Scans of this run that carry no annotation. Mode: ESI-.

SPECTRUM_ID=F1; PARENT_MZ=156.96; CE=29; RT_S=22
110.88  0.011
111.86  0.010
112.96  0.038
138.82  0.041
156.94  1.000

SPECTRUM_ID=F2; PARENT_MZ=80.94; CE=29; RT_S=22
80.66  1.000

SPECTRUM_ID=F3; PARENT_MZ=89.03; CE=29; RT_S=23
70.93  0.001
88.72  1.000

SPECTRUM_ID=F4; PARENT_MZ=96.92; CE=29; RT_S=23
52.60  0.029
96.85  1.000

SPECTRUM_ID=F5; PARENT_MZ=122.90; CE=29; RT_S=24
58.70  0.018
59.75  0.048
62.97  0.008
91.89  0.022
92.92  0.017
94.06  0.012
103.94  0.034
104.74  0.121
105.66  0.023
120.92  0.013
122.90  1.000

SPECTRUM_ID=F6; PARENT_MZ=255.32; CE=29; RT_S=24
139.21  0.029
152.86  0.012
154.67  0.081
174.96  0.076
178.95  0.026
185.44  0.036
193.31  0.058
201.38  0.014
209.92  0.010
211.25  0.108
212.27  0.028
215.18  0.050
226.48  0.021
229.02  0.017
234.36  0.027
237.00  0.656
238.06  0.061
246.13  0.086
251.20  0.019
255.38  1.000

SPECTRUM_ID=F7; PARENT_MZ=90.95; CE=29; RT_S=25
89.70  0.203
90.67  1.000

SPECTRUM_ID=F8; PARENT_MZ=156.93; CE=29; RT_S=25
112.77  0.040
138.04  0.009
138.95  0.048
156.92  1.000

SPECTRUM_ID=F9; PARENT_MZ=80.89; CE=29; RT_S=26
80.67  1.000

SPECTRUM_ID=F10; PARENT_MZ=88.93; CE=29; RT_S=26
70.95  0.001
74.88  0.001
88.67  1.000

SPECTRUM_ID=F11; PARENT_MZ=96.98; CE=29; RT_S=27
52.77  0.037
96.74  1.000

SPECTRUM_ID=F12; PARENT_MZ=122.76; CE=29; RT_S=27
58.65  0.136
60.83  0.045
77.74  0.111
94.06  0.016
94.74  0.029
103.86  0.093
104.87  0.100
122.90  1.000

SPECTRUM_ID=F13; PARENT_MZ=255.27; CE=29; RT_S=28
88.90  0.015
164.91  0.007
195.07  0.027
210.34  0.051
211.08  0.030
212.23  0.021
219.07  0.049
222.18  0.011
223.95  0.019
225.37  0.012
226.88  0.021
229.81  0.009
234.17  0.019
237.03  0.466
237.95  0.023
239.32  0.049
242.89  0.055
255.15  1.000

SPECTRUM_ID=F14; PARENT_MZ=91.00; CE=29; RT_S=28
88.95  0.029
90.82  1.000

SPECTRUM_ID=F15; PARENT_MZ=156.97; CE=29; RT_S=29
110.92  0.014
112.98  0.035
114.08  0.007
138.94  0.028
156.96  1.000

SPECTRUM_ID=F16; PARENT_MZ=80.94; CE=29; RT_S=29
80.71  1.000

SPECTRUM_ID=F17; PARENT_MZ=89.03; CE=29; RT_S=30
87.79  0.041
88.75  1.000

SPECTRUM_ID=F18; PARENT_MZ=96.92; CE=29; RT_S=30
52.68  0.031
96.72  1.000

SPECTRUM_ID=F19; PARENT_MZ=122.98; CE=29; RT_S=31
58.69  0.049
59.92  0.081
76.92  0.019
79.53  0.050
93.21  0.068
93.90  0.021
94.98  0.090
103.71  0.046
104.70  0.052
122.72  1.000

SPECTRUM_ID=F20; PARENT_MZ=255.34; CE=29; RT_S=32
113.19  0.039
178.93  0.012
193.20  0.051
195.73  0.046
211.15  0.164
211.84  0.033
226.18  0.088
227.14  0.063
228.22  0.075
234.98  0.010
236.12  0.084
237.07  0.454
238.17  0.042
255.18  1.000

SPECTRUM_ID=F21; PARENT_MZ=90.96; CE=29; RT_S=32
59.93  0.001
60.89  0.001
71.92  0.003
88.87  0.011
90.77  1.000

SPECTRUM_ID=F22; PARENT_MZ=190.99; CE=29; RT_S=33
110.94  1.000
128.87  0.015
172.80  0.250

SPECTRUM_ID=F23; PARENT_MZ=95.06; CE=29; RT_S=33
58.63  0.024
63.78  0.021
85.85  0.030
94.84  1.000

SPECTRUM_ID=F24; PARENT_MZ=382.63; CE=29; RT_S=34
190.88  1.000
235.90  0.023
337.25  0.029
339.36  0.017
364.14  0.016
364.93  0.013

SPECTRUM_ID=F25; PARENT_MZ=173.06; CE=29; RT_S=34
84.89  0.027
110.73  0.517
128.81  1.000

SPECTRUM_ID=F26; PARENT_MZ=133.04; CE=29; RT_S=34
70.96  0.004
114.90  0.146
132.73  1.000

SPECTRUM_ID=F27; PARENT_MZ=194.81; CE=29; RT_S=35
96.74  1.000
132.83  0.132
176.96  0.016

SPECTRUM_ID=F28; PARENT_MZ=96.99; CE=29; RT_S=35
96.85  1.000

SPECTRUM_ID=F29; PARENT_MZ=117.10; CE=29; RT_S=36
72.94  0.012
98.96  0.005
116.85  1.000

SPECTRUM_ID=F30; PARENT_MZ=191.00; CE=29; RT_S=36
110.79  1.000
128.85  0.019
130.88  0.012
172.81  0.324

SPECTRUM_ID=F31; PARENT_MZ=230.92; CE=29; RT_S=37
96.72  0.448
132.00  0.092
132.82  1.000

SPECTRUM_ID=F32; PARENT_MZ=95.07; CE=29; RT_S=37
58.69  0.056
63.85  0.056
73.91  0.001
85.68  0.058
86.73  0.018
94.84  1.000

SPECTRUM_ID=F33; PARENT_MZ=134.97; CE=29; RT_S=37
74.75  0.019
88.93  0.038
90.80  0.018
115.95  0.029
116.84  0.062
134.84  1.000

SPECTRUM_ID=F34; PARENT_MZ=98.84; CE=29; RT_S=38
54.76  0.021
61.96  0.001
98.71  1.000

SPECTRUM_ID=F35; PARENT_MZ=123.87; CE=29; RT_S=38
61.79  1.000
78.56  0.018
79.68  0.683
123.78  0.431

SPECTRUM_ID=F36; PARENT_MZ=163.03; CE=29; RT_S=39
61.75  0.557
117.75  1.000
118.68  0.048
162.80  0.774

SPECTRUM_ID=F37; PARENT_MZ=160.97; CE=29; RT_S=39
116.70  1.000
117.70  0.192

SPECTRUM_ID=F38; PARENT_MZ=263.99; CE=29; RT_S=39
162.70  1.000
218.66  0.103
219.58  0.022

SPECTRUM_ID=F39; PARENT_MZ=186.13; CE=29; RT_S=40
88.94  0.062
89.83  0.070
90.89  0.186
91.90  0.290
92.87  0.247
115.89  0.161
116.88  0.152
121.94  0.140
122.99  0.141
123.99  0.524
124.95  0.063
134.83  0.090
135.88  0.090
145.93  0.112
147.01  0.482
147.98  0.509
148.95  0.159
153.91  0.051
154.83  0.098
165.91  0.288
166.97  1.000
168.06  0.629

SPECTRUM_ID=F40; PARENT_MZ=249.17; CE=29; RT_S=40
120.73  0.062
124.71  0.152
130.96  0.074
137.17  0.062
144.56  0.129
146.82  0.240
148.25  0.227
149.02  0.737
149.80  0.196
161.86  0.189
173.08  0.091
176.76  0.195
184.87  0.086
185.71  0.062
186.92  1.000
191.08  0.283
203.60  0.062
204.94  0.209
217.10  0.105
230.02  0.560
230.99  0.243
235.03  0.217

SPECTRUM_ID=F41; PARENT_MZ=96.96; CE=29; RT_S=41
52.77  0.019
96.83  1.000

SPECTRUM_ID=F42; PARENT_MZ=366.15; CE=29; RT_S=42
112.90  0.022
118.91  0.025
124.05  0.011
130.94  0.017
142.92  0.034
160.88  0.061
178.96  1.000
179.97  0.027
185.01  0.063
186.03  0.199
205.04  0.012
275.93  0.069
277.05  0.039
303.94  0.019
306.14  0.021
348.04  0.024

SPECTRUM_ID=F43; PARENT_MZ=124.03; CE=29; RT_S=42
61.84  1.000
79.16  0.139
79.80  0.599
103.73  0.019
104.81  0.040
123.83  0.180

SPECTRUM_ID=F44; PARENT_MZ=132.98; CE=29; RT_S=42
86.89  0.006
87.91  0.011
114.07  0.010
114.93  0.211
132.83  1.000

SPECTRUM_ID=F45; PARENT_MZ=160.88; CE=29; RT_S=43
116.76  1.000

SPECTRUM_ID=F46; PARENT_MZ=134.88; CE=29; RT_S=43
74.67  0.043
88.81  0.086
90.82  0.623
115.81  0.046
116.93  0.161
134.85  1.000

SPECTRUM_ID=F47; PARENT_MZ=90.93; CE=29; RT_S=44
70.82  0.014
88.90  0.024
90.97  1.000

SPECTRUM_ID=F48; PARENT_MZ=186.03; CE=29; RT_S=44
89.83  0.072
90.86  0.162
91.79  0.240
92.93  0.216
100.77  0.063
115.86  0.181
116.90  0.119
121.97  0.157
122.96  0.184
123.98  0.442
125.06  0.089
134.94  0.079
135.80  0.059
140.91  0.120
145.88  0.145
147.02  0.465
147.90  0.392
149.05  0.158
154.94  0.060
165.77  0.335
166.92  1.000
167.96  0.951

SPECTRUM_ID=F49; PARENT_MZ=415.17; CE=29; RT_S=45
124.91  0.130
130.86  0.086
138.71  0.020
142.92  0.310
149.00  0.049
160.86  0.296
179.01  1.000
185.05  0.052
218.94  0.029
220.95  0.159
233.03  0.029
235.15  0.965
245.03  0.032
252.97  0.772
263.08  0.228
280.83  0.041
287.16  0.312
305.11  0.460
311.21  0.017
323.13  0.201
341.06  0.022
397.26  0.222

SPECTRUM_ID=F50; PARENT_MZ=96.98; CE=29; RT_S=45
52.83  0.016
78.95  0.001
96.81  1.000

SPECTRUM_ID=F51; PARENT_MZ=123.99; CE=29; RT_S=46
61.81  1.000
79.14  0.134
79.82  0.605
104.78  0.012
123.74  0.778

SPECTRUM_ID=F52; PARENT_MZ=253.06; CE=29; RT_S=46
84.83  0.016
86.79  0.038
88.89  0.171
96.86  0.015
100.86  0.230
106.60  0.013
112.82  0.335
118.92  0.157
124.96  0.036
130.90  0.088
142.98  0.273
149.04  0.032
160.81  1.000
179.01  0.446
235.07  0.019

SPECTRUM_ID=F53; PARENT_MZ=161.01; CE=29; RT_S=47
116.75  1.000
117.83  0.016
129.84  0.075
130.98  0.018
141.77  0.024
161.05  0.017

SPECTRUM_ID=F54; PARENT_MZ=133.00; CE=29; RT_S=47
86.78  0.011
87.77  0.014
88.89  0.025
114.80  0.283
132.88  1.000

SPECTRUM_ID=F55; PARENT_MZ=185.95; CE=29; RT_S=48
89.94  0.092
90.78  0.166
91.78  0.187
92.81  0.229
100.77  0.111
115.81  0.106
116.98  0.083
121.86  0.146
122.90  0.153
123.88  0.368
124.96  0.075
134.93  0.099
140.92  0.218
145.99  0.130
146.92  0.383
147.98  0.415
148.99  0.104
155.01  0.095
165.92  0.343
166.91  1.000
167.91  0.834
168.97  0.095

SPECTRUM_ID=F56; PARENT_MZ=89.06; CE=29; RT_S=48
87.83  0.126
88.78  1.000

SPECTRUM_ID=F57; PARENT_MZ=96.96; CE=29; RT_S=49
52.84  0.021
78.88  0.001
96.66  1.000

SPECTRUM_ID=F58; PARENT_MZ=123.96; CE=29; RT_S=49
61.81  1.000
78.49  0.022
79.68  0.764
123.77  0.096

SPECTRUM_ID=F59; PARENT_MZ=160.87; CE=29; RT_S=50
116.86  1.000
130.82  0.023
160.98  0.011

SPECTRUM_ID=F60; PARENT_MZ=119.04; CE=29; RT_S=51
58.77  0.031
61.70  0.034
72.74  0.047
73.86  0.224
74.62  0.357
76.76  0.022
85.91  0.009
88.81  0.020
89.98  0.076
90.86  0.032
99.98  0.052
100.73  0.393
118.84  1.000

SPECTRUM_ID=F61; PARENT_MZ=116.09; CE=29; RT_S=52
58.89  0.001
59.96  0.001
60.92  0.001
88.96  0.001
90.91  0.001
95.86  0.001
115.81  1.000

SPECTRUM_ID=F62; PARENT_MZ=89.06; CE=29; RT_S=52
87.89  0.142
88.77  1.000

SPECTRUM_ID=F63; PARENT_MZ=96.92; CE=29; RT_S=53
52.64  0.020
96.73  1.000

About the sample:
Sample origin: Nicotiana tabacum
Run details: strain: White Burley; material: leaf; method: LC-MS negative ion mode, Thermo LTQ
Title: M-CMV infected Nicotiana tabacum
Repository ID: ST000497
